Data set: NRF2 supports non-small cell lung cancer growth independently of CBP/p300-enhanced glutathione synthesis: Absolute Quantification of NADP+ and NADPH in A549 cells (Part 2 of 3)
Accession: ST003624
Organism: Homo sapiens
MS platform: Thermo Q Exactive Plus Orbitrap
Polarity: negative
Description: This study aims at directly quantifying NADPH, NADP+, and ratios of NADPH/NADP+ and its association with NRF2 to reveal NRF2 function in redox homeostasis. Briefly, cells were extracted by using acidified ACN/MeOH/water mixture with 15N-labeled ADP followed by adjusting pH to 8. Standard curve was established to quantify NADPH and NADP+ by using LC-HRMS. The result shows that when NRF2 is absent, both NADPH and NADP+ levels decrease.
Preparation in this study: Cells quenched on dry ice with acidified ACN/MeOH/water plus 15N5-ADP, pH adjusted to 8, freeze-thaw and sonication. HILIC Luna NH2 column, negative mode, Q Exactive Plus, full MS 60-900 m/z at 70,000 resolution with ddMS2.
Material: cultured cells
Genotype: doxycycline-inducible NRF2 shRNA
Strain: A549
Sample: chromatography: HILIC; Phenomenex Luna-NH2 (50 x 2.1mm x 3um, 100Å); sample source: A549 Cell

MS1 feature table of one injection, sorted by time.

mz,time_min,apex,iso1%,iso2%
278.929,1.38,1.8e5,-,-
380.906,1.38,1.8e5,-,-
434.893,1.38,1.7e5,46,-
334.912,1.38,1.6e5,-,-
236.902,1.38,1.1e5,-,-
263.054,1.38,1.1e5,-,-
181.051,1.38,9.5e4,-,-
171.832,1.38,7.7e4,-,-
101.025,1.38,7.7e4,-,-
184.960,1.38,7.6e4,-,-
105.020,1.38,7.5e4,-,-
212.887,1.38,6.2e4,-,-
134.895,1.39,1.8e6,-,-
82.954,1.39,1.3e6,-,-
162.839,1.39,4.7e5,-,-
84.952,1.39,4.7e5,-,-
160.842,1.39,4.7e5,-,-
155.912,1.39,2.5e5,-,-
132.868,1.39,2.3e5,-,-
135.895,1.39,2.1e5,-,-
169.834,1.39,1.6e5,-,-
178.051,1.39,1.6e5,-,-
167.837,1.39,1.5e5,-,-
164.836,1.39,1.5e5,-,-
293.176,1.39,1.1e5,-,-
132.921,1.39,1.1e5,-,-
238.899,1.39,1.0e5,-,-
132.901,1.39,9.2e4,-,-
152.937,1.39,9.2e4,-,-
256.960,1.39,8.0e4,-,-
137.892,1.39,7.3e4,-,-
201.802,1.39,7.0e4,-,-
236.105,1.39,6.6e4,-,-
197.808,1.39,6.7e5,-,-
195.811,1.39,5.0e5,-,-
94.981,1.39,4.4e5,-,-
199.805,1.39,3.0e5,-,-
260.946,1.39,2.8e5,-,-
150.948,1.39,2.5e5,-,-
250.917,1.39,1.9e5,-,-
76.970,1.39,1.7e5,-,-
137.036,1.39,1.3e5,-,-
262.943,1.39,9.4e4,-,-
154.037,1.39,7.4e4,-,-
174.089,1.39,7.4e4,-,-
308.876,1.39,6.4e4,-,-
176.981,1.39,6.1e4,-,-
194.989,1.40,1.5e5,-,-
152.946,1.40,8.3e4,-,-
286.912,1.40,7.7e5,-,-
175.043,1.40,6.5e5,-,-
215.139,1.40,4.2e5,-,-
172.095,1.40,3.1e5,-,-
288.909,1.40,2.9e5,-,-
132.947,1.40,1.6e5,-,-
292.892,1.40,1.6e5,-,-
198.104,1.40,1.6e5,-,-
142.975,1.41,1.3e6,3,8
186.104,1.41,1.1e6,12,-
135.971,1.41,1.1e6,4,-
82.954,1.41,7.1e5,-,-
274.962,1.41,4.5e5,6,31
172.081,1.41,3.6e5,-,-
124.002,1.41,2.7e5,-,-
224.979,1.41,1.4e5,-,-
280.979,1.41,1.4e5,-,-
268.182,1.41,1.2e5,-,-
306.982,1.41,1.1e5,-,-
268.901,1.41,9.9e4,-,-
228.151,1.41,8.4e4,-,-
266.963,1.41,8.3e4,-,-
342.949,1.41,7.7e4,-,-
350.948,1.41,7.3e4,-,-
290.936,1.41,7.0e4,-,-
196.952,1.41,6.6e4,-,-
64.007,1.41,6.6e4,-,-
256.935,1.41,6.0e4,-,-
209.005,1.41,1.1e6,6,-
291.008,1.41,2.5e5,-,-
198.976,1.41,1.6e5,-,-
105.046,1.41,1.2e5,-,-
276.992,1.41,9.5e4,-,-
382.968,1.41,7.8e4,-,-
172.101,1.41,6.8e4,-,-
96.970,1.41,6.6e4,-,-
184.088,1.41,6.4e4,-,-
438.968,1.41,6.4e4,-,-
132.982,1.42,5.0e5,-,-
74.962,1.42,1.0e5,-,-
356.965,1.42,1.4e5,-,-
98.949,1.42,6.6e4,-,-
264.971,1.42,6.2e4,-,-
202.998,1.42,6.1e4,-,-
172.096,1.43,3.6e5,-,-
172.082,1.43,3.4e5,-,-
226.135,1.43,1.9e5,-,-
320.997,1.43,1.5e5,-,-
243.042,1.43,1.1e5,-,-
131.062,1.43,1.1e5,-,-
173.108,1.43,9.7e4,-,-
126.998,1.43,8.4e4,-,-
238.969,1.43,7.6e4,-,-
283.264,1.44,7.5e5,19,-
255.233,1.44,7.5e5,18,-
238.994,1.44,5.3e5,-,-
227.202,1.44,7.3e4,-,-
221.060,1.44,2.1e5,-,-
155.002,1.44,1.3e5,-,-
238.911,1.44,1.1e5,-,-
68.996,1.44,1.0e5,-,-
278.987,1.45,1.8e5,-,-
216.989,1.45,7.4e4,-,-
166.994,1.45,5.1e5,-,-
82.030,1.45,1.0e5,-,-
387.027,1.45,7.7e4,-,-
272.013,1.45,6.0e4,-,-
232.966,1.46,1.2e5,-,-
248.997,1.46,1.1e5,-,-
248.940,1.46,1.1e5,-,-
199.171,1.46,1.0e5,-,-
357.104,1.46,1.0e5,-,-
246.981,1.46,6.3e5,6,-
262.955,1.46,5.0e5,-,-
263.013,1.46,4.0e5,9,-
196.984,1.46,3.9e5,-,-
84.951,1.46,3.4e5,-,-
344.959,1.46,1.9e5,-,-
273.127,1.46,1.9e5,29,-
265.996,1.46,1.5e5,-,-
220.887,1.46,1.3e5,-,-
204.913,1.46,1.3e5,-,-
345.016,1.46,1.2e5,-,-
236.919,1.46,1.2e5,-,-
169.978,1.46,1.2e5,-,-
302.948,1.46,1.1e5,-,-
84.991,1.46,9.3e4,-,-
354.973,1.46,9.0e4,-,-
108.007,1.46,8.7e4,-,-
258.922,1.46,8.0e4,-,-
360.933,1.46,7.6e4,-,-
137.997,1.46,6.5e4,-,-
368.977,1.46,6.2e4,-,-
99.007,1.47,1.5e6,-,-
220.945,1.47,3.9e5,-,-
204.971,1.47,2.4e5,-,-
286.974,1.47,1.3e5,-,-
142.996,1.47,1.3e5,-,-
278.929,1.47,9.4e4,-,-
158.971,1.47,6.0e4,-,-
66.018,1.47,9.9e4,-,-
360.990,1.47,6.4e4,-,-
132.031,1.48,9.5e5,-,-
96.977,1.48,9.5e4,-,-
426.962,1.48,8.4e4,-,-
410.988,1.50,9.1e4,-,-
82.954,1.50,1.3e6,-,-
135.971,1.50,1.0e6,-,-
60.993,1.50,1.1e5,-,-
328.985,1.51,2.6e5,-,-
322.968,1.51,6.7e4,-,-
132.982,1.51,9.8e5,-,-
338.999,1.51,2.0e5,-,-
421.002,1.51,1.3e5,-,-
198.955,1.51,6.7e4,-,-
175.043,1.52,1.2e6,-,-
94.981,1.52,9.9e5,-,-
193.036,1.52,3.9e5,-,-
76.970,1.52,3.3e5,-,-
256.996,1.52,3.1e5,-,-
272.970,1.52,9.8e4,-,-
436.976,1.52,7.5e4,-,-
122.023,1.52,9.8e4,-,-
183.993,1.53,1.0e6,-,-
141.983,1.53,1.7e5,-,-
200.018,1.54,6.1e4,-,-
151.026,1.55,1.4e6,5,-
146.038,1.55,2.4e5,-,-
287.052,1.55,1.4e5,-,-
184.996,1.55,6.1e4,-,-
175.043,1.55,1.2e6,-,-
135.971,1.55,9.7e5,-,-
132.982,1.55,8.9e5,-,-
241.146,1.55,6.8e4,-,-
323.048,1.55,6.2e4,-,-
194.906,1.56,3.3e5,-,-
347.103,1.56,1.3e5,-,-
231.002,1.56,7.3e4,-,-
88.041,1.56,1.4e6,3,-
154.013,1.56,7.6e5,-,-
236.015,1.56,5.3e5,-,-
172.081,1.56,2.7e5,-,-
312.002,1.56,2.7e5,14,-
251.989,1.56,2.3e5,-,-
114.020,1.56,1.1e5,-,-
71.014,1.56,9.6e4,-,-
318.019,1.56,8.7e4,-,-
61.021,1.56,8.3e4,-,-
108.021,1.56,6.8e4,-,-
202.004,1.56,6.4e4,-,-
94.981,1.57,9.1e5,-,-
